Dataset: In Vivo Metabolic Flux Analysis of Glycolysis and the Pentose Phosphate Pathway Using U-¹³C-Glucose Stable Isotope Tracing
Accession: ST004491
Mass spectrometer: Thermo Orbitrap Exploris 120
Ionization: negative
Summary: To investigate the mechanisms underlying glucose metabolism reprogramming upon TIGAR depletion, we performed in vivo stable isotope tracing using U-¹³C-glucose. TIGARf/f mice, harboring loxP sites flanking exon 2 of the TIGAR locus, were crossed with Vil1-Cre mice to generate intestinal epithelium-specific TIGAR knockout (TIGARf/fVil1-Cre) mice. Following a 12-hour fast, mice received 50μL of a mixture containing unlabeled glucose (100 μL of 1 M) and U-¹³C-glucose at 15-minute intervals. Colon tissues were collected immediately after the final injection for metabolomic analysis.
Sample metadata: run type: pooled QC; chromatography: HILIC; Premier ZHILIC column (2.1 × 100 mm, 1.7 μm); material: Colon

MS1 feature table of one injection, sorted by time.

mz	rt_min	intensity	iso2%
168.9894	3.99	4.1e5	-
226.9964	3.99	3.8e5	-
149.0455	3.99	3.5e5	-
116.9286	3.99	8.6e5	-
141.0169	3.99	8.0e5	-
183.0663	3.99	7.6e5	-
342.0266	3.99	3.3e5	-
271.0040	3.99	1.3e6	-
158.9391	3.99	5.1e5	-
612.9191	3.99	4.8e5	-
194.9059	3.99	3.0e5	-
574.9635	4.00	7.1e5	-
441.2031	4.00	4.8e5	-
449.9485	4.00	4.3e5	-
592.9268	4.00	3.4e5	-
558.9890	4.00	2.8e5	-
168.0181	4.00	1.0e6	-
662.0219	4.00	4.0e5	-
824.9926	4.00	3.7e5	-
347.0844	4.00	3.6e5	-
593.9244	4.00	2.8e5	-
96.0203	4.00	2.8e5	-
135.0299	4.01	1.9e6	-
248.9357	4.01	1.6e6	-
537.0074	4.01	1.1e6	30
71.0138	4.01	9.4e5	-
115.0037	4.01	9.1e5	-
411.9924	4.01	6.3e5	-
912.0511	4.01	5.2e5	36
332.0446	4.01	4.2e5	-
119.0350	4.01	3.1e5	-
134.8947	4.01	1.4e6	-
244.9395	4.01	1.4e6	-
226.9290	4.01	1.1e6	-
787.0367	4.01	7.9e5	39
267.9462	4.01	4.3e5	-
165.0054	4.01	3.4e5	-
154.9442	4.01	3.4e5	-
270.0653	4.02	1.2e6	-
136.8917	4.02	5.1e5	-
261.9786	4.02	5.0e5	-
430.9541	4.02	1.1e6	-
205.9221	4.02	9.2e5	-
179.0586	4.02	3.2e5	-
999.1095	4.03	1.5e6	37
223.9325	4.03	5.3e5	-
119.9761	4.03	3.0e5	-
106.9808	4.03	6.0e5	-
936.6026	4.03	4.0e5	-
166.0179	4.04	7.9e5	-
429.9564	4.04	6.1e5	-
431.9517	4.04	5.1e5	-
80.9652	4.04	4.3e5	-
1005.1642	4.04	4.1e5	-
753.0733	4.04	2.9e5	-
125.0045	4.04	1.6e6	-
201.0710	4.04	8.1e5	-
630.1207	4.04	2.0e6	25
203.0866	4.04	1.7e6	-
755.1353	4.04	1.5e6	17
880.1499	4.04	1.1e6	22
229.9874	4.05	6.0e5	-
505.1062	4.05	2.3e6	17
89.0244	4.05	2.0e6	-
112.0516	4.05	1.8e6	-
886.2048	4.05	6.3e5	-
81.9531	4.05	5.4e5	-
185.0126	4.05	5.3e5	-
761.1899	4.05	3.7e5	-
135.0299	4.06	1.8e6	-
380.0915	4.06	1.1e6	-
636.1756	4.06	7.2e5	-
191.0197	4.07	1.8e6	-
511.1610	4.07	4.7e5	-
892.2593	4.07	2.8e5	-
71.0138	4.07	8.1e5	-
211.0394	4.07	5.8e5	-
767.2448	4.07	2.6e5	-
105.0193	4.08	1.4e6	-
101.0244	4.08	5.5e5	-
72.9931	4.08	5.2e5	-
163.0248	4.08	5.2e5	-
779.3548	4.08	3.9e5	-
111.0088	4.08	3.8e5	-
648.2852	4.08	2.9e5	-
255.0769	4.08	2.7e5	-
117.0194	4.08	2.7e5	-
116.9286	4.08	1.0e6	-
183.0662	4.08	1.0e6	-
133.0142	4.08	9.9e5	-
143.0350	4.08	7.9e5	-
437.0089	4.08	2.9e5	-
161.0455	4.08	2.0e6	-
75.0087	4.08	1.8e6	-
103.0037	4.08	9.9e5	-
147.0299	4.08	9.1e5	-
293.0328	4.09	2.0e6	-
299.0875	4.09	1.4e6	6
189.0881	4.09	6.3e5	-
209.0303	4.09	5.7e5	-
462.0581	4.09	4.0e5	-
418.1831	4.09	4.0e5	-
116.0717	4.09	2.7e5	-
456.0033	4.09	2.6e5	-
183.0663	4.09	1.2e6	-
129.0194	4.09	1.2e6	-
99.0087	4.09	8.2e5	-
446.0840	4.09	3.7e5	-
440.0293	4.09	3.0e5	-
283.1136	4.10	1.9e6	-
165.0405	4.10	1.2e6	-
364.0919	4.10	8.3e5	-
436.1130	4.10	7.2e5	-
173.0092	4.10	6.8e5	-
118.0510	4.10	5.6e5	-
466.1236	4.10	5.4e5	-
226.9964	4.10	4.3e5	-
158.9391	4.10	3.9e5	-
159.0775	4.10	3.3e5	-
234.9758	4.10	1.4e6	-
99.0088	4.10	8.8e5	-
142.9986	4.10	7.3e5	-
326.0528	4.10	5.3e5	-
441.2031	4.10	4.5e5	-
208.9850	4.10	4.1e5	-
149.0455	4.10	4.0e5	-
154.9474	4.10	3.7e5	-
172.9580	4.10	2.8e5	-
191.9838	4.10	2.8e5	-
507.1501	4.10	2.8e5	-
156.9909	4.10	2.8e5	-
85.0295	4.10	2.6e5	-
265.0476	4.11	2.0e6	-
229.0806	4.11	1.8e6	-
271.1024	4.11	1.2e6	-
119.0170	4.11	6.6e5	-
236.9713	4.11	5.6e5	-
236.0211	4.11	5.5e5	-
221.0307	4.11	5.2e5	-
204.1241	4.11	3.9e5	-
383.1142	4.11	3.1e5	-
217.0030	4.11	8.1e5	-
405.0970	4.11	3.2e5	-
662.0620	4.12	2.5e6	-
744.0649	4.12	2.1e6	-
252.0465	4.12	1.6e6	-
370.0165	4.12	1.1e6	-
622.0807	4.12	9.9e5	-
376.0713	4.12	8.7e5	-
288.0136	4.12	5.9e5	-
179.0561	4.12	2.4e6	-
452.0197	4.12	1.2e6	-
458.0744	4.12	1.1e6	-
616.0257	4.12	1.1e6	-
534.0227	4.12	1.0e6	-
698.0287	4.12	9.9e5	-
826.0681	4.12	9.5e5	-
540.0776	4.12	9.5e5	-
704.0837	4.12	8.7e5	-
780.0318	4.12	7.4e5	-
908.0703	4.12	5.4e5	-
320.9970	4.12	3.8e5	-
868.0896	4.12	3.6e5	-
562.9877	4.12	3.3e5	-
567.0063	4.13	2.4e6	-
485.0032	4.13	1.2e6	-
786.0870	4.13	7.0e5	-
223.0123	4.13	5.3e5	-
862.0342	4.13	4.5e5	-
398.9820	4.13	3.6e5	-
492.9902	4.13	2.8e5	-
526.9874	4.13	2.7e5	-
127.0013	4.13	1.3e6	-
305.0107	4.13	1.1e6	-
171.0275	4.13	5.1e5	-
986.0117	4.13	4.8e5	-
977.0207	4.13	4.6e5	-
1043.5518	4.13	9.8e5	-
1014.0289	4.13	8.6e5	-
211.0013	4.13	4.7e5	-
99.0063	4.13	3.5e5	-
316.9788	4.13	2.8e5	-
291.0074	4.14	1.3e6	-
856.0782	4.14	7.7e5	-
895.0179	4.14	7.4e5	-
482.9865	4.14	6.0e5	-
82.0035	4.14	3.7e5	-
606.8285	4.14	3.6e5	-
96.7569	4.14	3.3e5	-
455.0137	4.14	9.7e5	-
920.5472	4.14	8.4e5	-
783.0260	4.14	6.1e5	-
800.0495	4.14	6.1e5	-
280.9786	4.14	5.1e5	-
76.2561	4.14	3.8e5	-
201.0575	4.15	5.9e5	-
306.0208	4.15	3.7e5	-
373.0105	4.15	1.2e6	-
79.5606	4.15	8.1e5	-
509.0216	4.15	5.7e5	-
116.9725	4.15	5.4e5	-
447.0666	4.15	5.3e5	-
158.9391	4.15	4.6e5	-
690.9937	4.15	3.6e5	-
137.7589	4.15	3.5e5	-
740.0031	4.15	3.4e5	-
399.9796	4.16	1.7e6	-
537.0167	4.16	1.1e6	-
317.9767	4.16	1.0e6	-
70.4491	4.16	1.0e6	-
619.0192	4.16	9.0e5	-
209.0044	4.16	6.3e5	-
492.9902	4.16	5.6e5	-
904.0088	4.16	5.0e5	-
716.0210	4.16	4.7e5	-
76.2560	4.16	4.1e5	-
526.9875	4.16	3.7e5	-
117.2580	4.16	3.6e5	-
427.0186	4.16	3.3e5	-
201.0710	4.16	2.5e6	-
364.0602	4.16	2.4e6	-
282.0570	4.16	1.7e6	-
88.5607	4.16	1.6e6	-
920.0456	4.16	1.4e6	-
97.6723	4.16	7.7e5	-
410.9872	4.16	5.1e5	-
96.7569	4.16	4.8e5	-
362.9817	4.16	4.4e5	-
463.0124	4.16	4.4e5	-
552.0213	4.16	4.2e5	-
701.0225	4.17	1.1e6	-
938.0813	4.17	5.5e5	-
252.0660	4.17	5.3e5	-
606.8333	4.17	3.8e5	-
158.2600	4.17	2.8e5	-
973.0278	4.17	7.0e5	-
106.7838	4.17	5.0e5	-
692.0722	4.18	2.2e6	-
774.0753	4.18	1.6e6	-
1002.5503	4.18	1.6e6	-
961.5486	4.18	1.1e6	-
891.0249	4.18	6.8e5	-
88.6722	4.18	3.5e5	-
658.0001	4.18	3.1e5	-
444.9843	4.18	2.8e5	-
813.0152	4.18	1.2e6	-
963.0523	4.18	1.1e6	-
403.0000	4.18	1.1e6	-
554.0401	4.18	8.4e5	-
650.0127	4.18	6.4e5	-
398.9820	4.18	4.7e5	-
731.0123	4.18	1.9e6	-
85.0043	4.18	3.9e5	-
124.0016	4.19	5.9e5	-
529.0697	4.19	5.8e5	-
1014.5307	4.19	4.8e5	-
120.0316	4.19	3.3e5	-
644.9908	4.19	3.0e5	-
540.0782	4.19	2.9e5	-
649.0093	4.19	2.4e6	-
320.9970	4.19	4.8e5	-
627.0178	4.19	3.2e5	-
99.0063	4.20	3.5e5	-
365.0635	4.20	3.1e5	-
316.9789	4.20	2.9e5	-
259.0911	4.20	1.7e6	-
985.0082	4.20	1.6e6	-
821.0026	4.20	1.6e6	-
345.0154	4.20	4.1e5	-
568.0093	4.20	3.6e5	-
903.0056	4.21	1.9e6	-
738.9995	4.21	1.4e6	-
656.9964	4.21	1.4e6	-
563.9859	4.21	9.5e5	-
932.0267	4.21	7.9e5	-
124.0074	4.21	2.4e6	-
108.0124	4.21	2.0e6	-
74.0247	4.21	1.2e6	-
480.9850	4.21	9.1e5	-
574.9934	4.21	7.0e5	-
862.0107	4.21	3.1e5	-
135.0299	4.22	8.3e5	-
130.0622	4.22	3.3e5	-
645.9889	4.23	5.0e5	-
928.0431	4.23	1.5e6	8
1010.0447	4.23	6.7e5	-
846.0399	4.24	2.2e6	8
616.0049	4.24	6.7e5	-
977.0431	4.24	4.3e5	-
241.0100	4.24	4.0e5	-
659.0680	4.24	3.8e5	-
787.9983	4.24	3.7e5	-
741.0712	4.24	3.4e5	-
952.0038	4.24	3.4e5	-
75.7820	4.24	2.9e5	-
649.0294	4.24	2.7e6	8
731.0326	4.24	2.0e6	-
813.0358	4.24	1.5e6	7
895.0401	4.24	7.8e5	-
698.0280	4.24	7.0e5	-
616.0249	4.24	6.9e5	-
698.0078	4.24	5.8e5	-
780.0314	4.24	5.5e5	-
577.0649	4.24	5.1e5	-
705.9949	4.24	3.8e5	-
451.9987	4.24	3.1e5	-
485.0233	4.25	2.5e6	10
567.0264	4.25	2.3e6	8
403.0202	4.25	2.2e6	11
145.9655	4.25	1.0e6	-
534.0221	4.25	6.2e5	-
495.0619	4.25	5.2e5	-
780.0102	4.25	5.1e5	-
862.0352	4.25	4.0e5	-
546.2529	4.25	3.9e5	-
870.0010	4.25	3.1e5	-
321.0172	4.25	7.3e5	-
413.0589	4.25	4.6e5	-
356.0175	4.25	3.3e5	-
194.9641	4.26	3.4e5	-
220.0261	4.26	2.8e5	-
168.9894	4.26	4.3e5	-
534.0021	4.26	3.6e5	-
135.0299	4.27	1.5e6	-
142.0206	4.27	1.9e6	-
88.0404	4.27	1.1e6	-
89.0244	4.28	2.2e6	-
341.1088	4.28	1.4e6	-
259.0911	4.28	1.0e6	-
378.1042	4.28	4.8e5	-
129.0194	4.28	4.6e5	-
230.0646	4.28	4.2e5	-
208.1190	4.29	1.2e6	-
119.0170	4.29	6.7e5	-
423.1120	4.29	2.9e5	-
365.1353	4.29	2.8e5	-
203.0285	4.29	2.8e5	-
221.0307	4.29	5.8e5	-
204.1241	4.29	4.4e5	-
672.9706	4.29	3.2e5	-
168.9893	4.30	4.2e5	-
754.9735	4.30	2.6e5	-
112.0517	4.31	1.3e6	-
165.0404	4.31	4.5e5	-
154.9474	4.31	4.2e5	-
175.0248	4.31	6.5e5	-
242.0799	4.31	3.6e5	-
396.2180	4.31	3.0e5	-
116.9286	4.32	7.0e5	-
158.9391	4.32	3.0e5	-
265.1479	4.32	2.9e5	-
172.9579	4.33	3.7e5	-
173.0091	4.33	3.0e5	-
129.0194	4.34	1.1e6	-
174.0408	4.34	1.0e6	-
154.9474	4.34	6.6e5	-
115.0037	4.34	5.1e5	-
89.0244	4.35	2.7e6	-
75.0088	4.35	9.5e5	-
198.0496	4.35	3.4e5	-
142.9986	4.36	1.2e6	-
116.0466	4.36	2.7e5	-
191.0197	4.36	4.5e5	-
165.0404	4.36	1.0e6	-
129.0193	4.36	9.9e5	-
161.0455	4.36	3.5e5	-
259.0129	4.37	1.1e6	6
223.0200	4.37	9.5e5	-
172.9579	4.37	5.1e5	-
116.9286	4.37	2.1e6	-
441.2031	4.37	3.9e5	-
85.0295	4.37	2.9e5	-
88.0404	4.38	6.0e5	-
142.9986	4.38	1.6e6	-
115.0037	4.38	7.6e5	-
172.9579	4.39	6.6e5	-
194.9058	4.40	1.1e6	-
154.9474	4.40	9.9e5	-
71.0138	4.40	4.8e5	-
112.0517	4.41	1.2e6	-
290.9450	4.41	4.7e5	-
117.9287	4.41	3.4e5	-
158.9391	4.41	4.6e5	-
208.9858	4.41	3.8e5	-
101.0244	4.41	3.9e5	-
226.9964	4.42	8.9e5	37
87.0087	4.42	5.3e5	-
173.0092	4.42	1.4e6	-
176.0281	4.42	9.5e5	-
172.9580	4.42	4.2e5	-
191.9838	4.42	4.1e5	-
275.0539	4.42	3.9e5	37
103.0037	4.42	2.9e5	-
234.9758	4.43	2.3e6	-
112.0517	4.43	1.2e6	-
236.9713	4.43	9.3e5	-
174.0408	4.43	3.9e5	-
149.0455	4.43	3.5e5	-
118.0510	4.43	1.4e6	-
75.0088	4.43	1.2e6	-
